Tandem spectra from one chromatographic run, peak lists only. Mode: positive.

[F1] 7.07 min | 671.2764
468.2487; 13 / 483.2061; 14 / 485.2072; 11 / 493.2071; 10 / 510.1958; 11 /
510.2449; 11 / 521.2195; 13 / 526.2598; 11 / 553.2431; 16 / 554.2488; 11 /
555.2274; 10 / 569.2397; 10 / 570.2516; 27 / 571.2446; 14 / 580.2268; 10 /
581.2341; 11 / 584.2681; 10 / 597.2357; 24 / 598.2420; 16 / 627.2723; 12 /
653.2504; 27 / 671.2731; 100

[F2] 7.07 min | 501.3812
121.9500; 3 / 131.0593; 3 / 179.0844; 3 / 201.1326; 4 / 218.0454; 4 /
229.1150; 3 / 250.2911; 3 / 261.1465; 3 / 269.1281; 3 / 280.2306; 3 /
296.1046; 4 / 302.9383; 3 / 345.1521; 3 / 351.8098; 4 / 402.1402; 3 /
429.2969; 13 / 430.2910; 8 / 479.0078; 3 / 482.1885; 4 / 489.2768; 4 /
492.3147; 5 / 501.3760; 100

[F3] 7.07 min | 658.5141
132.9917; 21 / 215.1339; 22 / 221.1391; 20 / 352.3289; 20 / 353.0279; 23 /
384.2520; 25 / 400.2069; 20 / 406.2616; 22 / 497.3973; 25 / 516.8026; 23 /
535.7404; 21 / 542.4038; 21 / 575.4088; 30 / 591.2568; 21 / 629.6447; 22 /
641.4830; 21 / 644.4886; 20 / 654.7454; 22 / 654.8574; 24 / 655.3140; 60 /
655.5877; 26 / 658.5110; 100

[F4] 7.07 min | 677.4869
156.1098; 6 / 275.8994; 6 / 324.2116; 6 / 431.7080; 6 / 438.3997; 6 /
505.2222; 6 / 509.2429; 6 / 542.2230; 7 / 550.7605; 7 / 554.9722; 7 /
565.3161; 7 / 578.2749; 6 / 584.2440; 7 / 593.2067; 6 / 594.7589; 6 /
599.4032; 6 / 606.4355; 6 / 611.2973; 6 / 612.2572; 7 / 635.3950; 8 /
673.8115; 8 / 677.4822; 100

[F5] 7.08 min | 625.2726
164.0896; 8 / 217.8603; 9 / 221.1350; 9 / 255.1508; 9 / 288.9259; 8 /
309.1986; 9 / 318.2049; 9 / 371.2306; 15 / 453.3737; 9 / 516.2236; 10 /
540.6115; 8 / 545.4053; 23 / 548.2039; 10 / 553.4324; 23 / 555.2676; 9 /
589.2312; 9 / 607.2468; 14 / 619.8250; 9 / 621.4394; 100 / 622.4455; 67 /
623.4538; 35 / 625.2635; 32

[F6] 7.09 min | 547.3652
296.1880; 4 / 503.3238; 3 / 545.4013; 100 / 547.3605; 61

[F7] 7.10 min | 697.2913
313.2703; 6 / 450.1865; 6 / 467.3828; 7 / 468.3770; 5 / 495.2444; 6 /
533.2158; 7 / 534.2312; 7 / 551.2272; 16 / 553.2469; 10 / 567.2558; 22 /
568.2636; 17 / 569.2742; 6 / 570.2675; 5 / 579.2543; 10 / 581.2438; 29 /
582.2515; 10 / 596.2609; 58 / 597.2669; 13 / 598.2676; 8 / 694.3857; 6 /
695.3916; 11 / 697.2849; 100

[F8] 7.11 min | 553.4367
117.0895; 8 / 133.0856; 49 / 177.1121; 48 / 183.2106; 16 / 221.1385; 20 /
227.2319; 8 / 239.1482; 13 / 271.2627; 15 / 283.1751; 8 / 310.1972; 8 /
315.2910; 9 / 316.2888; 18 / 327.2006; 14 / 371.2281; 100 / 372.2331; 21 /
467.3893; 9 / 487.3523; 14 / 509.4062; 11 / 533.2607; 7 / 550.3761; 7 /
551.2639; 48 / 553.4315; 91

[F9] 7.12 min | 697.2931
109.0986; 5 / 288.9219; 5 / 507.2224; 4 / 526.2341; 5 / 533.2153; 4 /
538.6841; 4 / 550.2284; 4 / 552.2275; 4 / 553.2476; 5 / 567.2599; 14 /
568.2678; 11 / 579.2605; 5 / 580.2783; 5 / 581.2340; 30 / 582.2422; 8 /
583.2441; 4 / 596.2645; 62 / 597.2667; 21 / 651.2461; 4 / 693.4047; 4 /
695.3771; 5 / 697.2855; 100

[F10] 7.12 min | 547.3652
233.0696; 3 / 296.6909; 5 / 503.3210; 3 / 529.3719; 3 / 545.4026; 99 /
545.7794; 4 / 547.3597; 100

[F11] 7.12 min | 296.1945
139.0498; 7 / 158.9627; 5 / 161.0700; 7 / 183.0766; 13 / 189.0427; 12 /
205.0941; 7 / 206.0370; 7 / 207.0553; 5 / 214.9182; 7 / 225.9361; 8 /
226.9548; 6 / 233.0667; 9 / 234.0794; 5 / 243.0211; 6 / 259.2142; 5 /
275.0673; 5 / 277.0941; 8 / 278.1058; 6 / 281.2444; 5 / 284.1927; 6 /
296.1944; 100

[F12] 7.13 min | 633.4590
194.9655; 6 / 210.0704; 7 / 269.1219; 6 / 331.1797; 5 / 337.1389; 6 /
354.2222; 5 / 355.2868; 6 / 362.9316; 10 / 432.8712; 7 / 450.3486; 5 /
450.9528; 5 / 459.2063; 6 / 491.6840; 6 / 503.3456; 6 / 537.2715; 5 /
551.8593; 6 / 556.1691; 6 / 580.2443; 5 / 591.1248; 5 / 631.2778; 6 /
631.4202; 5 / 633.4521; 100

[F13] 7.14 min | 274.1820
134.9592; 3 / 139.0509; 4 / 145.0173; 5 / 149.1276; 3 / 161.0602; 4 /
162.1351; 4 / 163.0233; 3 / 163.0690; 3 / 175.0802; 3 / 176.0770; 3 /
183.0756; 9 / 185.0732; 3 / 189.0430; 4 / 207.0549; 3 / 213.0868; 2 /
215.0553; 3 / 233.0708; 16 / 234.0763; 3 / 236.0659; 3 / 236.2127; 3 /
237.0638; 2 / 274.1790; 100

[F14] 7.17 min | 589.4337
173.1026; 4 / 180.0658; 4 / 181.1223; 4 / 191.1023; 4 / 196.1285; 4 /
210.1067; 4 / 235.1338; 4 / 267.7585; 4 / 274.1796; 4 / 307.1650; 5 /
323.2303; 4 / 398.9615; 5 / 414.1215; 5 / 415.2906; 5 / 424.2636; 5 /
457.0884; 4 / 547.3533; 5 / 548.3551; 4 / 571.3463; 7 / 587.3259; 10 /
587.4149; 7 / 589.4271; 100

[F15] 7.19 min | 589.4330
129.0731; 3 / 175.9736; 2 / 188.1040; 2 / 196.1284; 5 / 221.1951; 2 /
235.9277; 2 / 250.9115; 2 / 294.1383; 2 / 301.0046; 2 / 305.1693; 2 /
317.9312; 2 / 411.6866; 2 / 473.7943; 3 / 519.3115; 2 / 543.0754; 3 /
547.3580; 7 / 561.2248; 3 / 570.3248; 4 / 585.3840; 3 / 586.4127; 4 /
587.4042; 3 / 589.4263; 100

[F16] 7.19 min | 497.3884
125.0196; 57 / 166.0148; 66 / 211.0604; 84 / 226.9525; 87 / 229.0394; 50 /
275.0930; 52 / 283.1729; 50 / 315.7913; 50 / 341.2434; 49 / 355.7174; 65 /
381.2922; 57 / 389.7014; 53 / 424.2141; 58 / 432.6673; 52 / 438.8284; 50 /
465.3734; 58 / 477.3838; 50 / 479.3882; 83 / 480.3279; 62 / 494.5626; 100 /
495.3259; 59 / 495.6006; 55

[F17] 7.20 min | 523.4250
105.0660; 11 / 133.0849; 21 / 133.9849; 11 / 165.0903; 10 / 177.1100; 15 /
178.1143; 10 / 215.1453; 11 / 221.1441; 14 / 239.2316; 10 / 277.8927; 12 /
283.1742; 11 / 312.9049; 11 / 323.0082; 10 / 327.1986; 63 / 327.8695; 10 /
442.1953; 13 / 456.3181; 11 / 490.7167; 10 / 498.3159; 12 / 505.3647; 10 /
509.4041; 100 / 523.4196; 14

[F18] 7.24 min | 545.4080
157.0985; 1 / 163.1170; 2 / 186.1249; 2 / 194.0824; 2 / 197.0493; 2 /
267.1594; 2 / 313.1938; 2 / 331.1681; 1 / 353.2631; 2 / 402.8546; 1 /
431.2197; 2 / 469.6922; 2 / 476.7406; 2 / 498.4854; 1 / 502.2646; 2 /
503.3154; 2 / 504.3318; 2 / 508.6856; 2 / 511.2339; 1 / 519.4795; 1 /
543.3474; 5 / 545.4025; 100

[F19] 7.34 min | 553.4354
133.0840; 11 / 177.1133; 14 / 183.2177; 12 / 214.1136; 7 / 272.2686; 8 /
371.2239; 30 / 422.2116; 11 / 434.2427; 7 / 449.1967; 11 / 461.2355; 11 /
463.2130; 22 / 464.2218; 13 / 494.2632; 8 / 495.2782; 7 / 506.7178; 7 /
524.2715; 10 / 533.2732; 10 / 534.2726; 20 / 535.2737; 8 / 551.2656; 100 /
551.3592; 15 / 553.4288; 20

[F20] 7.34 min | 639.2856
388.4145; 7 / 412.2933; 8 / 430.1218; 7 / 439.8680; 7 / 476.2190; 9 /
487.2002; 11 / 501.2249; 14 / 502.2182; 10 / 513.2689; 7 / 519.2341; 8 /
529.2298; 13 / 531.2451; 13 / 549.2556; 9 / 566.2479; 10 / 567.2699; 16 /
575.2245; 19 / 575.4135; 10 / 576.2265; 8 / 591.3810; 8 / 593.2343; 7 /
637.3489; 10 / 639.2839; 100

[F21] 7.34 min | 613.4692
133.0859; 5 / 221.1363; 5 / 266.0809; 6 / 353.1740; 5 / 359.1799; 5 /
387.2504; 5 / 410.8317; 5 / 422.2700; 5 / 432.7634; 6 / 448.1632; 5 /
481.4238; 12 / 489.3343; 5 / 518.2291; 4 / 526.9600; 5 / 533.2147; 5 /
541.3478; 5 / 546.3923; 5 / 568.3016; 5 / 597.4513; 4 / 611.2986; 6 /
611.4780; 5 / 613.4630; 100

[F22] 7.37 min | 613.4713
146.1025; 4 / 183.2122; 5 / 212.0478; 4 / 226.9481; 4 / 274.1830; 4 /
318.0948; 5 / 379.9841; 4 / 415.2484; 5 / 424.0548; 5 / 448.4200; 4 /
451.1932; 4 / 453.1866; 5 / 463.4206; 4 / 481.4192; 8 / 484.3892; 5 /
503.2468; 4 / 550.2540; 5 / 610.3283; 5 / 610.3785; 4 / 611.2397; 4 /
611.4573; 8 / 613.4647; 100

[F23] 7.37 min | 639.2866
306.2137; 11 / 341.1924; 12 / 441.4344; 13 / 459.4433; 13 / 477.2380; 15 /
487.2153; 12 / 501.2207; 12 / 503.2357; 19 / 516.2158; 13 / 519.2348; 13 /
529.2169; 18 / 547.2338; 13 / 549.2579; 12 / 566.2568; 29 / 575.2242; 17 /
576.2183; 13 / 603.2623; 18 / 605.3773; 13 / 621.2648; 31 / 622.2685; 12 /
637.4225; 28 / 639.2791; 100

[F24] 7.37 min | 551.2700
158.9751; 6 / 162.1425; 7 / 204.0959; 6 / 237.2199; 6 / 299.1674; 6 /
411.3197; 5 / 422.2166; 6 / 435.2134; 11 / 449.2154; 6 / 461.2310; 14 /
462.2307; 7 / 463.2173; 21 / 464.2142; 12 / 478.2348; 9 / 479.8226; 6 /
512.3510; 5 / 523.2665; 11 / 533.2755; 20 / 548.3671; 19 / 549.2575; 6 /
549.3553; 8 / 551.2645; 100

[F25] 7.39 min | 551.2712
149.1299; 4 / 313.2721; 5 / 331.2280; 4 / 371.2239; 6 / 372.2260; 4 /
387.1927; 4 / 435.1925; 4 / 449.2296; 4 / 461.2248; 5 / 463.2055; 6 /
464.2109; 6 / 487.3599; 5 / 493.2560; 4 / 494.2550; 5 / 504.3329; 10 /
515.3420; 4 / 523.2637; 6 / 528.4956; 5 / 533.2818; 12 / 548.3669; 7 /
549.3596; 12 / 551.2667; 100

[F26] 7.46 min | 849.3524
353.3047; 12 / 363.2383; 13 / 364.1189; 12 / 374.1370; 11 / 434.1471; 12 /
436.3352; 11 / 555.8775; 11 / 625.4440; 13 / 643.2766; 11 / 668.7632; 12 /
711.2758; 18 / 711.7236; 11 / 729.2938; 13 / 823.0753; 11 / 844.0424; 11 /
845.3439; 14 / 846.3323; 19 / 846.4651; 14 / 846.8422; 26 / 847.3436; 33 /
847.5037; 22 / 849.3409; 100

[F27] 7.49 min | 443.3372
148.0067; 6 / 167.1089; 6 / 185.0811; 6 / 214.9150; 6 / 220.9350; 5 /
270.1216; 5 / 288.9212; 5 / 292.9077; 8 / 295.1943; 5 / 336.2438; 5 /
347.1664; 6 / 366.8660; 6 / 385.6773; 5 / 386.3146; 6 / 390.4644; 6 /
400.2068; 5 / 401.2467; 5 / 427.3069; 7 / 434.3129; 7 / 440.7489; 5 /
441.2826; 17 / 443.3349; 100

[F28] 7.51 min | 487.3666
103.0380; 69 / 159.0856; 83 / 166.0843; 62 / 173.0425; 70 / 177.1084; 62 /
183.1019; 86 / 218.1660; 77 / 275.1233; 70 / 313.2702; 88 / 350.8947; 94 /
351.1906; 87 / 373.2792; 62 / 375.8908; 75 / 385.1930; 69 / 387.4776; 68 /
425.3492; 61 / 452.2806; 69 / 456.2425; 62 / 484.2362; 68 / 484.2759; 100 /
485.2742; 77 / 485.7932; 66

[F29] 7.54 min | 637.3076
367.0187; 3 / 430.9060; 3 / 487.2435; 3 / 518.2465; 3 / 533.2458; 3 /
545.2512; 3 / 546.2612; 5 / 547.2711; 8 / 561.2469; 19 / 562.2521; 18 /
563.2648; 12 / 564.2787; 5 / 570.3245; 4 / 573.2542; 5 / 574.2512; 6 /
617.4146; 3 / 633.3990; 4 / 633.4622; 6 / 634.4457; 12 / 635.2360; 3 /
635.4340; 6 / 637.3022; 100

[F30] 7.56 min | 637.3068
141.1272; 7 / 155.1042; 7 / 240.1593; 8 / 339.0779; 8 / 432.2827; 8 /
449.2250; 9 / 461.2654; 7 / 492.2923; 8 / 497.7921; 7 / 517.2598; 10 /
539.7739; 8 / 546.2656; 21 / 547.2713; 10 / 561.2506; 41 / 562.2528; 23 /
563.2676; 34 / 564.2617; 8 / 572.1980; 7 / 633.4473; 9 / 634.4653; 11 /
635.4641; 10 / 637.3000; 100

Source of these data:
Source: Cyanobacteria
Mass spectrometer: maXis
Preparation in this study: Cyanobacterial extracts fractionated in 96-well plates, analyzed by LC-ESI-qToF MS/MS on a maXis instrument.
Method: LC-ESI-qToF MS/MS, maXis
Dataset: Cyanobacteria
Accession: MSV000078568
